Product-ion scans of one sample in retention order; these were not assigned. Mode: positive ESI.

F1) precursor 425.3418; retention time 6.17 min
# m/z,интенсивность
69.071,0.90
81.070,0.60
83.086,0.44
95.086,1.00
107.086,0.68
109.101,0.84
119.086,0.47
121.101,0.69
133.101,0.44
135.117,0.63
147.117,0.52
161.132,0.49
163.148,0.38
175.148,0.40
187.148,0.45
201.164,0.39
203.179,0.41
425.343,0.58

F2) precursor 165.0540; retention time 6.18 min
# m/z,интенсивность
72.938,0.02
74.938,0.02
81.070,0.02
84.946,0.04
98.962,0.02
102.957,0.05
109.065,0.03
113.964,0.08
115.964,1.00
116.972,0.27
119.086,0.01
131.974,0.02
133.975,0.16
137.060,0.04
142.967,0.11
147.044,0.02
163.039,0.34
165.055,0.82

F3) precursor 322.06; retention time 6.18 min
# m/z,интенсивность
233.036,0.03
278.034,0.05
286.084,0.02
289.026,0.02
306.029,0.23
307.032,0.06
308.026,0.08
322.056,1.00

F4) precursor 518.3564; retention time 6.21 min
# m/z,интенсивность
97.066,0.01
154.084,0.24
273.195,0.02
274.179,0.01
292.188,0.34
293.191,0.04
306.204,0.05
359.267,0.09
360.271,0.02
373.282,0.02
387.260,0.01
404.289,0.02
405.272,1.00
406.276,0.20
419.288,0.17
420.293,0.03
518.355,0.75

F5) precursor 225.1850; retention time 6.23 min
# m/z,интенсивность
55.055,0.18
57.071,0.19
67.055,0.41
69.070,0.30
71.086,0.07
81.070,0.84
83.086,0.22
93.070,0.08
95.049,0.08
95.086,1.00
96.089,0.08
97.102,0.19
107.086,0.07
109.065,0.07
109.101,0.68
123.117,0.31
156.975,0.08
179.179,0.11

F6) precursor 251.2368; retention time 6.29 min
# m/z,интенсивность
55.055,0.12
57.034,0.37
57.071,0.34
67.055,0.35
69.070,0.30
71.086,0.28
73.047,0.11
81.070,0.62
83.086,0.16
91.058,0.18
95.086,1.00
97.101,0.14
107.086,0.10
109.101,0.47
121.101,0.17
135.117,0.12
169.159,0.49
251.236,0.10

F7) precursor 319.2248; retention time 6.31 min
# m/z,интенсивность
55.055,0.06
71.086,0.07
85.065,0.06
93.070,0.11
95.086,0.15
105.070,0.09
107.086,0.14
109.101,0.23
119.086,0.08
121.100,0.11
123.117,0.09
131.085,0.07
133.101,0.08
135.117,0.09
149.132,0.07
175.148,0.08
319.224,1.00

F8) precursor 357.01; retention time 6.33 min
# m/z,интенсивность
268.995,0.01
312.999,0.01
313.992,0.04
314.995,0.01
320.044,0.01
322.041,0.01
340.993,0.02
341.987,0.09
342.991,0.01
357.011,1.00

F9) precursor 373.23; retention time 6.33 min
# m/z,интенсивность
81.070,0.01
93.070,0.01
95.086,0.02
109.101,0.02
110.105,0.01
137.060,0.05
138.063,0.03
163.039,0.02
164.042,0.01
165.055,1.00
166.058,0.70
167.060,0.11
189.164,0.02
190.167,0.02
207.174,0.06
208.178,0.08
209.181,0.01

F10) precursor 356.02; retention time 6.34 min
# m/z,интенсивность
165.055,0.04
266.997,0.02
268.995,0.02
291.042,0.02
302.033,0.02
305.020,0.03
310.986,0.02
311.995,0.14
313.000,0.04
313.992,0.11
319.037,0.02
320.044,0.10
321.048,0.02
322.043,0.03
339.990,0.28
340.993,0.09
341.987,0.27
356.017,1.00

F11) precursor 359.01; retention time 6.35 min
# m/z,интенсивность
304.031,0.01
313.990,0.01
314.995,0.02
315.990,0.04
321.047,0.01
322.042,0.02
323.046,0.01
342.991,0.04
343.985,0.09
344.989,0.01
359.008,1.00

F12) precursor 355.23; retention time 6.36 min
# m/z,интенсивность
95.086,0.03
109.101,0.02
121.101,0.06
135.117,0.03
163.039,0.02
165.055,1.00
166.058,0.09
189.163,0.03
191.179,0.06
193.086,0.03
302.033,0.03
311.995,0.16
312.998,0.02
320.044,0.07
322.987,0.02
339.990,0.32
340.994,0.05
341.988,0.03

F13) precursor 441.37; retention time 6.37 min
# m/z,интенсивность
69.070,0.26
81.070,0.62
95.086,1.00
107.086,0.40
109.101,0.58
119.086,0.30
121.101,0.39
123.117,0.44
133.101,0.29
135.117,0.34
137.132,0.65
147.117,0.32
149.132,0.24
161.132,0.33
187.148,0.36
189.164,0.23
191.179,0.22
215.179,0.24

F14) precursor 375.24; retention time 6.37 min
# m/z,интенсивность
95.086,0.02
107.086,0.01
135.117,0.02
136.120,0.01
163.039,0.02
164.042,0.01
165.055,1.00
166.058,0.72
167.060,0.13
191.180,0.01
192.183,0.02
193.086,0.02
194.089,0.02

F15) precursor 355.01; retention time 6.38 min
# m/z,интенсивность
95.086,0.03
107.086,0.02
109.101,0.02
119.086,0.01
121.101,0.04
135.117,0.03
163.039,0.02
163.148,0.01
165.055,0.74
166.058,0.07
179.071,0.01
189.164,0.02
191.180,0.04
193.086,0.03
311.995,0.04
320.045,0.02
339.990,0.10
355.014,1.00

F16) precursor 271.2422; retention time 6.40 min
# m/z,интенсивность
81.070,0.38
95.086,0.50
107.086,0.29
109.101,0.50
119.086,0.22
121.101,0.31
123.117,0.25
133.101,0.21
135.117,0.25
147.117,0.28
149.133,0.36
161.132,0.42
163.148,0.30
175.148,0.36
189.164,0.21
201.164,0.25
215.179,0.26
271.242,1.00

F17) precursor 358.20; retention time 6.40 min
# m/z,интенсивность
57.071,0.03
69.034,0.02
87.027,0.02
133.101,0.03
139.021,0.22
149.096,0.02
153.037,0.09
161.096,0.03
162.104,0.04
179.052,0.11
193.068,0.04
194.076,0.04
195.084,0.39
196.087,0.01
315.141,0.02
343.173,1.00
344.176,0.18
358.196,0.73

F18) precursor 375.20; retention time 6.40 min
# m/z,интенсивность
57.071,0.16
95.086,0.02
155.016,0.06
165.055,0.36
166.058,0.24
167.060,0.04
195.084,0.02
196.088,0.01
211.079,0.25
212.081,0.02
302.134,0.02
319.136,0.12
320.139,0.03
343.172,0.08
344.176,0.02
358.196,0.77
359.199,0.15
375.199,1.00

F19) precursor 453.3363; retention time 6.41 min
# m/z,интенсивность
81.070,0.46
95.086,0.84
107.086,0.74
109.101,0.54
119.086,0.48
121.101,0.65
133.101,0.47
135.117,0.47
145.101,0.45
147.117,0.44
159.117,0.39
161.133,0.34
173.132,0.38
175.148,0.55
177.163,0.34
187.148,1.00
189.164,0.59
201.164,0.51

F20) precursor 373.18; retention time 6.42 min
# m/z,интенсивность
57.071,0.03
69.034,0.02
133.101,0.03
139.021,0.12
149.096,0.04
153.037,0.08
161.096,0.04
162.104,0.03
165.055,1.00
166.058,0.11
177.091,0.03
178.099,0.03
179.106,0.03
193.068,0.03
195.084,0.28
196.088,0.03
209.062,0.02
373.184,0.03

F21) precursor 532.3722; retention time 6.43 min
# m/z,интенсивность
154.084,0.23
155.087,0.01
263.161,0.02
267.168,0.01
287.210,0.02
288.192,0.02
306.204,0.30
307.207,0.04
373.283,0.08
374.285,0.01
401.277,0.02
418.303,0.02
419.288,1.00
420.291,0.19
532.372,0.51

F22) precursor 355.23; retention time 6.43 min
# m/z,интенсивность
81.070,0.05
95.086,0.04
107.086,0.03
109.101,0.03
121.101,0.04
135.117,0.05
149.133,0.02
163.039,0.03
165.055,1.00
166.058,0.07
191.179,0.05
291.042,0.04
302.034,0.06
311.995,0.14
320.045,0.19
339.990,0.39
340.993,0.06
341.987,0.05

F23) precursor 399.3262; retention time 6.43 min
# m/z,интенсивность
69.071,0.14
81.070,0.62
83.086,0.12
95.086,1.00
107.086,0.16
109.101,0.48
121.101,0.21
123.117,0.43
133.101,0.12
135.117,0.25
137.132,0.93
147.117,0.15
149.132,0.21
161.132,0.13
173.132,0.17
175.148,0.17
191.179,0.14
203.180,0.18

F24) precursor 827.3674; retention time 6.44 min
# m/z,интенсивность
69.034,0.57
155.070,0.07
195.063,0.56
209.079,0.22
281.099,1.00
282.103,0.07
295.115,0.40
296.119,0.04
297.131,0.16
367.136,0.47
368.138,0.07
381.152,0.25
383.167,0.11
453.174,0.17
453.332,0.04
467.189,0.16
469.204,0.05
553.224,0.07

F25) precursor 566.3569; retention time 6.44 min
# m/z,интенсивность
63.972,0.04
63.975,0.01
154.084,0.06
188.068,0.35
189.071,0.02
288.194,0.01
306.204,0.17
307.208,0.02
322.178,0.05
340.188,0.25
341.192,0.04
407.266,0.08
408.271,0.02
435.261,0.02
452.288,0.02
453.272,1.00
454.276,0.23
566.357,0.41

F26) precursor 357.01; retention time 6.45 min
# m/z,интенсивность
139.021,0.02
153.037,0.01
165.054,0.02
166.058,0.01
179.052,0.02
195.084,0.03
302.035,0.01
304.031,0.01
312.995,0.01
313.992,0.05
320.044,0.03
321.049,0.01
322.042,0.03
340.992,0.02
341.987,0.14
342.989,0.01
343.172,0.18
357.010,1.00

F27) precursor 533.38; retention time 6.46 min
# m/z,интенсивность
154.084,0.25
155.087,0.03
287.210,0.02
288.191,0.02
306.204,0.36
307.207,0.10
373.282,0.09
374.286,0.03
401.277,0.01
418.303,0.02
419.288,1.00
420.291,0.43
421.294,0.04
533.375,0.30

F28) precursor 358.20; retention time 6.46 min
# m/z,интенсивность
95.086,0.03
133.101,0.04
139.021,0.17
153.037,0.07
161.096,0.03
162.104,0.04
179.052,0.14
193.068,0.03
194.075,0.04
195.084,0.29
314.996,0.03
315.989,0.03
322.041,0.04
342.991,0.08
343.173,1.00
343.985,0.08
344.176,0.18
358.196,0.74

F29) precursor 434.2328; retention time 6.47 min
# m/z,интенсивность
64.011,0.03
119.086,0.03
145.101,0.03
159.117,0.04
173.132,0.41
174.136,0.04
187.148,0.07
189.164,0.04
204.066,0.04
216.065,0.58
217.069,0.05
230.045,0.12
230.080,0.09
244.097,0.05
248.055,1.00
249.059,0.09
258.076,0.10
416.222,0.08

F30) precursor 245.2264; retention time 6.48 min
# m/z,интенсивность
69.070,0.22
81.070,0.62
93.070,0.33
95.086,0.94
97.101,0.30
107.086,0.52
109.101,0.53
121.101,0.48
123.117,0.37
133.101,0.20
135.117,0.87
137.132,0.19
149.132,1.00
161.132,0.35
163.148,0.48
175.148,0.39
189.164,0.42
245.226,0.66

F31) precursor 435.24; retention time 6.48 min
# m/z,интенсивность
134.060,0.03
145.101,0.04
159.117,0.03
162.055,0.04
173.132,0.43
174.136,0.11
187.148,0.07
189.164,0.04
216.066,0.62
217.069,0.15
230.045,0.12
230.081,0.09
244.097,0.05
248.055,1.00
249.059,0.23
258.076,0.10
416.222,0.06
417.225,0.05

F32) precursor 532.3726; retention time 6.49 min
# m/z,интенсивность
95.085,0.01
154.084,0.23
195.099,0.04
287.208,0.02
288.193,0.02
306.204,0.31
307.207,0.05
373.282,0.09
374.285,0.02
401.277,0.02
418.305,0.02
419.288,1.00
420.291,0.18
532.372,0.59

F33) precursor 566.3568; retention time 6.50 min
# m/z,интенсивность
95.085,0.02
188.068,0.51
189.072,0.03
287.208,0.02
288.193,0.02
306.204,0.25
307.207,0.03
340.189,0.02
354.204,0.02
407.266,0.06
435.262,0.01
452.288,0.02
453.272,1.00
454.276,0.21
566.357,0.31

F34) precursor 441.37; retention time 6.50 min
# m/z,интенсивность
81.070,0.51
95.086,1.00
107.086,0.56
109.101,0.68
119.086,0.47
121.101,0.57
123.117,0.47
133.101,0.44
135.117,0.52
147.117,0.43
149.132,0.41
159.117,0.30
161.132,0.36
163.148,0.47
175.148,0.41
189.164,0.41
191.180,0.44
203.179,0.38

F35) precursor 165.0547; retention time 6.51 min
# m/z,интенсивность
63.970,0.02
72.938,0.02
74.938,0.01
79.055,0.01
81.070,0.01
84.946,0.02
98.962,0.01
102.957,0.02
109.065,0.08
113.964,0.04
115.964,0.57
116.972,0.15
131.974,0.01
133.975,0.09
137.060,0.02
142.966,0.04
163.039,0.01
165.055,1.00

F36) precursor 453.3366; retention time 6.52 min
# m/z,интенсивность
81.070,0.53
93.070,0.44
95.086,1.00
105.070,0.39
107.086,0.74
109.101,0.80
119.086,0.76
121.101,0.70
133.101,0.64
135.117,0.70
147.117,0.54
159.117,0.49
161.132,0.40
175.148,0.84
187.148,0.62
189.164,0.77
201.164,0.52
453.342,0.45

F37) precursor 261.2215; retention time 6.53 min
# m/z,интенсивность
67.055,0.50
79.055,0.56
81.070,0.78
93.070,1.00
95.086,0.68
107.086,0.84
109.101,0.35
119.086,0.26
121.101,0.94
133.101,0.25
135.117,0.81
145.101,0.27
147.117,0.27
149.133,0.67
161.133,0.29
163.148,0.52
243.211,0.54
261.221,0.67

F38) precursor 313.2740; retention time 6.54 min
# m/z,интенсивность
55.055,0.11
57.034,0.34
57.071,1.00
67.055,0.16
69.071,0.18
71.086,0.77
81.070,0.26
83.086,0.21
85.102,0.41
89.060,0.07
95.086,0.36
97.101,0.11
103.076,0.06
109.101,0.19
123.117,0.07
165.055,0.05
218.868,0.08
313.274,0.13

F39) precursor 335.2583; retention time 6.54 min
# m/z,интенсивность
57.034,0.29
67.055,0.75
69.070,0.24
79.055,0.27
81.070,1.00
93.070,0.50
95.086,0.94
107.086,0.41
109.101,0.50
119.086,0.18
121.101,0.45
123.117,0.19
133.101,0.20
135.117,0.42
147.117,0.19
149.132,0.29
261.221,0.17
335.258,0.21

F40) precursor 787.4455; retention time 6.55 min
# m/z,интенсивность
69.034,0.03
95.086,0.01
184.073,0.04
227.055,0.01
245.066,0.05
287.074,0.21
288.077,0.01
305.072,0.03
389.108,0.01
431.117,0.16
432.119,0.01
449.127,1.00
450.130,0.15
583.381,0.09
625.391,0.05
626.394,0.01
727.422,0.01
787.445,0.95

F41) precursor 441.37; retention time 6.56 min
# m/z,интенсивность
69.071,0.39
81.070,0.53
95.086,1.00
107.086,0.70
109.101,0.83
119.086,0.50
121.101,0.77
133.101,0.48
135.117,0.58
147.117,0.46
149.132,0.43
161.132,0.45
163.148,0.39
175.148,0.38
187.148,0.38
189.164,0.41
191.180,0.40
219.174,0.46

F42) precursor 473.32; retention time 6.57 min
# m/z,интенсивность
57.071,0.17
67.055,0.11
69.070,0.20
81.070,0.73
83.086,0.17
93.070,0.11
95.086,1.00
107.086,0.17
109.101,0.48
119.086,0.09
121.101,0.14
123.117,0.51
135.117,0.10
137.132,0.83
145.101,0.10
147.117,0.09
149.132,0.08
247.125,0.14

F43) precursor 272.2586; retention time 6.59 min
# m/z,интенсивность
55.055,0.38
57.071,0.56
69.071,1.00
71.086,0.31
81.070,0.42
83.086,0.93
93.070,0.18
95.086,0.39
97.102,0.66
100.076,0.15
107.086,0.27
109.101,0.31
111.117,0.21
121.101,0.26
123.117,0.15
135.117,0.20
149.133,0.23
161.132,0.16

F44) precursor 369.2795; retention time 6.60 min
# m/z,интенсивность
69.071,0.53
81.070,0.99
95.086,1.00
107.086,0.48
109.102,0.68
121.102,0.48
123.117,0.78
135.117,0.55
137.133,0.46
147.117,0.46
149.133,0.34
159.117,0.40
187.149,0.44
199.148,0.35
323.273,0.82
333.257,0.44
351.269,0.77
369.280,0.62

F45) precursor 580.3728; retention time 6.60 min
# m/z,интенсивность
154.084,0.12
188.069,0.02
188.141,0.01
267.169,0.01
308.198,0.01
327.131,0.01
335.210,0.02
336.193,0.11
337.196,0.02
354.204,0.69
355.207,0.10
421.283,0.12
422.287,0.02
449.278,0.01
466.305,0.03
467.289,1.00
468.292,0.21
580.373,0.39

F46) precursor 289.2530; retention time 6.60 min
# m/z,интенсивность
69.071,0.04
81.070,0.14
93.070,0.05
95.086,0.12
107.086,0.14
109.101,0.15
121.101,0.08
123.117,0.17
135.117,0.09
147.117,0.04
149.133,0.28
161.133,0.05
163.148,1.00
164.152,0.09
175.148,0.06
231.211,0.06
271.242,0.05
289.253,0.07

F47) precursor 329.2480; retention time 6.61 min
# m/z,интенсивность
81.070,0.17
95.086,0.30
105.070,0.14
107.086,0.28
109.102,0.23
119.086,0.14
121.101,0.17
135.117,0.13
147.117,0.12
159.117,0.14
161.133,0.16
173.133,0.19
175.148,0.18
187.148,0.24
189.164,0.14
201.164,0.22
283.242,1.00
284.246,0.17

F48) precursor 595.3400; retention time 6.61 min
# m/z,интенсивность
116.972,0.02
245.084,0.03
480.217,0.20
481.216,0.05
494.232,0.05
495.240,0.33
496.247,0.21
497.258,0.04
511.272,0.73
512.275,0.15
513.253,0.06
513.288,0.06
514.253,0.05
529.283,1.00
530.286,0.23
531.298,0.46
532.302,0.11
571.330,0.03

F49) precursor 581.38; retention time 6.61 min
# m/z,интенсивность
142.061,0.02
154.084,0.17
188.067,0.02
317.137,0.02
318.140,0.02
335.209,0.02
336.193,0.14
337.197,0.04
354.204,0.78
355.207,0.26
356.210,0.02
421.282,0.12
422.287,0.06
466.304,0.04
467.288,1.00
468.291,0.50
469.293,0.05
581.379,0.24

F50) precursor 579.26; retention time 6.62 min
# m/z,интенсивность
154.084,0.11
267.168,0.01
285.110,0.03
317.136,1.00
318.140,0.10
335.210,0.02
336.194,0.10
354.204,0.62
421.284,0.11
449.279,0.01
466.305,0.03
467.289,0.92

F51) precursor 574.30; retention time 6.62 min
# m/z,интенсивность
137.060,0.03
163.075,0.04
175.075,0.03
177.092,0.01
179.034,0.02
179.071,0.02
193.050,0.02
217.123,0.08
235.133,0.20
236.138,0.02
245.118,0.02
263.128,1.00
264.132,0.11

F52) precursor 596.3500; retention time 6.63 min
# m/z,интенсивность
64.090,0.10
480.217,0.23
481.218,0.10
482.213,0.09
494.230,0.08
495.240,0.34
496.246,0.36
497.244,0.22
498.243,0.09
511.272,0.74
512.275,0.45
513.266,0.44
514.258,0.06
529.283,1.00
530.286,0.63
531.288,0.82
532.301,0.28
533.294,0.23

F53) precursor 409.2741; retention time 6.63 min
# m/z,интенсивность
69.070,0.35
81.070,0.50
93.070,0.31
95.086,0.65
105.034,0.49
107.086,0.52
109.101,0.45
119.086,0.42
121.101,0.56
133.101,0.48
135.117,0.36
139.112,0.37
147.117,0.38
149.132,0.46
151.112,0.45
161.132,0.31
189.164,1.00
269.226,0.42

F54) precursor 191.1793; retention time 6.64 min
# m/z,интенсивность
55.055,0.06
63.978,0.06
69.070,0.25
81.070,0.13
83.086,0.17
93.070,0.22
95.086,0.79
96.089,0.04
97.101,0.10
107.086,0.39
109.101,0.41
121.101,0.78
122.104,0.06
123.117,0.08
135.117,0.71
136.120,0.06
149.132,0.22
191.179,1.00

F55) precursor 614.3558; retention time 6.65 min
# m/z,интенсивность
89.059,0.01
142.062,0.02
188.068,0.46
188.140,0.02
189.071,0.03
301.152,0.02
335.208,0.01
336.192,0.14
337.195,0.02
354.203,0.54
355.207,0.06
455.266,0.07
456.269,0.02
483.260,0.01
500.289,0.02
501.271,1.00
502.275,0.20
614.355,0.27

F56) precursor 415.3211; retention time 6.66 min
# m/z,интенсивность
81.070,0.57
95.086,0.99
107.086,0.68
109.102,0.77
119.086,0.49
121.101,0.83
133.101,0.52
135.117,0.85
147.117,0.63
149.132,0.60
159.117,0.64
161.132,0.38
163.148,0.40
173.132,0.73
177.127,0.64
191.143,1.00
195.138,0.38
205.159,0.41

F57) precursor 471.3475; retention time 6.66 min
# m/z,интенсивность
95.086,0.36
107.086,0.26
109.101,0.27
119.086,0.25
121.101,0.24
133.101,0.19
135.117,0.18
145.101,0.28
147.117,0.20
149.133,0.18
187.148,0.32
189.164,0.18
201.164,0.45
205.159,0.56
329.247,0.20
407.330,0.25
425.342,1.00
426.344,0.22

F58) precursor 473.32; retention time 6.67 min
# m/z,интенсивность
57.071,0.12
67.055,0.11
69.070,0.14
81.070,0.65
83.086,0.13
95.086,1.00
105.071,0.08
107.086,0.19
109.101,0.48
119.086,0.10
121.101,0.15
123.117,0.49
133.101,0.11
135.117,0.12
137.132,0.85
147.117,0.10
149.132,0.11
247.125,0.14

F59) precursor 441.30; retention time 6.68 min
# m/z,интенсивность
69.071,0.48
81.070,0.42
83.086,0.26
93.070,0.19
95.086,0.63
107.086,0.43
109.101,0.52
119.086,0.21
121.101,0.44
123.117,0.30
133.101,0.20
135.117,0.36
137.060,0.30
147.117,0.20
149.133,0.38
161.132,0.20
163.148,1.00
191.179,0.28

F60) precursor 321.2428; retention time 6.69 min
# m/z,интенсивность
64.003,0.23
69.071,0.14
81.070,0.43
83.050,1.00
85.065,0.14
93.070,0.11
95.086,0.58
105.070,0.32
107.086,0.22
109.101,0.15
119.086,0.23
121.101,0.41
125.096,0.19
135.117,0.13
147.117,0.14
159.117,0.18
161.132,0.29
189.164,0.36

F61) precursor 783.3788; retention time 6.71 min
# m/z,интенсивность
183.063,0.30
209.079,0.28
223.094,0.51
237.110,0.10
283.115,0.65
309.131,0.45
323.147,1.00
324.151,0.11
337.162,0.17
369.151,0.12
383.168,0.49
409.183,0.28
423.199,0.54
437.215,0.11
469.205,0.10
483.221,0.30
523.253,0.23
623.304,0.18

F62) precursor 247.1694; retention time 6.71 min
# m/z,интенсивность
81.070,0.08
93.070,0.11
95.086,0.16
105.070,0.10
107.086,0.18
109.101,0.07
119.086,0.26
121.101,0.11
131.086,0.12
133.101,0.38
145.101,0.25
159.117,0.30
173.133,0.14
177.091,0.28
201.164,1.00
202.167,0.15
229.159,0.08
247.169,0.08

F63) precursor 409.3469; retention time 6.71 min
# m/z,интенсивность
81.070,0.59
95.086,0.80
107.086,0.66
109.101,0.62
119.086,0.45
121.101,0.58
133.101,0.42
135.117,0.61
147.117,0.48
149.132,1.00
163.148,0.90
187.148,0.55
189.164,0.59
201.013,0.61
203.180,0.43
215.180,0.46
255.211,0.47
409.348,0.48

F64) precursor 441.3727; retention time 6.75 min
# m/z,интенсивность
69.071,0.30
81.070,0.41
83.086,0.20
95.086,0.61
97.102,0.18
107.086,0.42
109.101,0.61
119.086,0.22
121.101,0.39
123.117,0.32
133.101,0.23
135.117,0.39
137.132,0.20
147.117,0.20
149.133,0.41
161.133,0.21
163.148,1.00
191.179,0.40

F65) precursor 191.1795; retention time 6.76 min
# m/z,интенсивность
55.055,0.05
57.071,0.06
69.071,0.24
79.055,0.04
81.070,0.11
83.086,0.17
93.070,0.18
95.086,0.62
97.102,0.09
107.086,0.37
109.101,0.53
121.101,0.57
122.105,0.04
123.117,0.08
135.117,0.85
136.120,0.07
149.133,0.41
191.179,1.00

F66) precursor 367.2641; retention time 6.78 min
# m/z,интенсивность
69.071,0.27
81.070,0.33
95.086,0.42
105.034,0.54
105.070,0.33
107.086,0.52
109.102,0.51
119.086,0.42
121.102,0.36
133.101,0.27
145.101,0.58
147.117,0.35
157.101,0.30
159.117,0.60
161.133,0.44
199.148,0.52
201.164,1.00
213.164,0.26

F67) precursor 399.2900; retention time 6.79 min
# m/z,интенсивность
81.070,0.36
95.086,0.57
99.045,0.45
107.086,0.45
109.102,0.77
119.086,0.65
121.101,0.51
125.060,0.63
133.101,0.54
145.101,0.41
147.117,0.81
159.117,0.50
161.133,0.69
173.133,0.39
175.148,0.39
181.086,0.44
203.180,1.00
257.227,0.54

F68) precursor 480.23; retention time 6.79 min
# m/z,интенсивность
57.071,0.05
77.039,0.01
95.050,0.04
105.034,1.00
106.037,0.18
133.101,0.02
139.021,0.11
140.025,0.02
153.037,0.05
161.096,0.02
162.104,0.02
193.069,0.01
195.084,0.21
196.087,0.06
245.063,0.09
246.067,0.03
301.126,0.03
421.269,0.01

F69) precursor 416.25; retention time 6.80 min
# m/z,интенсивность
55.055,0.01
59.050,0.01
83.050,0.03
95.086,0.03
98.097,0.04
107.086,0.02
109.102,0.01
119.086,0.01
121.101,0.02
135.117,0.03
147.117,0.01
163.039,0.02
165.055,1.00
166.058,0.15
182.154,0.02
189.164,0.04
191.180,0.07
192.183,0.02

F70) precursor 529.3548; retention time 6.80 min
# m/z,интенсивность
80.024,0.04
159.078,0.04
175.110,0.04
177.088,0.05
191.105,0.04
217.120,0.10
229.120,1.00
230.122,0.10
243.136,0.04
261.146,0.14
297.182,0.05
311.199,0.08
329.209,0.13
395.254,0.04
397.231,0.03
447.287,0.09
465.298,0.15
497.326,0.08

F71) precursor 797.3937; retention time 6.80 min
# m/z,интенсивность
123.042,0.07
183.063,0.19
223.094,0.77
224.097,0.06
237.110,0.29
283.115,0.43
323.147,1.00
324.150,0.10
337.162,0.46
338.164,0.05
383.168,0.34
423.199,0.30
424.202,0.05
437.215,0.31
483.221,0.16
523.252,0.07
537.267,0.15
583.274,0.06

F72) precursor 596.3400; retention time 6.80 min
# m/z,интенсивность
303.090,0.04
480.218,0.25
481.219,0.10
482.215,0.11
494.234,0.07
495.240,0.43
496.246,0.36
497.243,0.23
498.248,0.07
511.272,0.76
512.275,0.47
513.268,0.44
515.289,0.05
529.283,1.00
530.286,0.61
531.289,0.82
532.302,0.28
533.295,0.26

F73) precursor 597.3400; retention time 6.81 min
# m/z,интенсивность
481.220,0.12
482.214,0.23
495.240,0.07
496.242,0.23
497.240,0.38
498.244,0.27
511.266,0.06
512.276,0.34
513.269,0.83
514.269,0.21
515.245,0.06
515.284,0.08
529.287,0.08
530.287,0.43
531.280,1.00
532.290,0.37
533.296,0.50
534.300,0.12

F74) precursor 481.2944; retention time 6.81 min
# m/z,интенсивность
57.071,0.10
63.948,0.23
81.071,0.07
83.012,0.08
89.061,0.09
93.071,0.07
95.087,0.11
105.034,1.00
106.038,0.28
107.087,0.10
109.102,0.08
119.087,0.12
173.133,0.05
195.086,0.08
196.089,0.11
197.081,0.07
421.272,0.26
463.325,0.12

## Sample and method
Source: Euphorbiaceae
Mass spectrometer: Q-Exactive Plus
Preparation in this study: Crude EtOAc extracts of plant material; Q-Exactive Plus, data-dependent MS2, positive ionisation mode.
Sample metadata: extract: ethyl acetate; material: plant crude extract; method: Q-Exactive Plus, ddMS2, positive mode; setting: New Caledonia
Study: New Caledonian Euphorbiaceae part1
MassIVE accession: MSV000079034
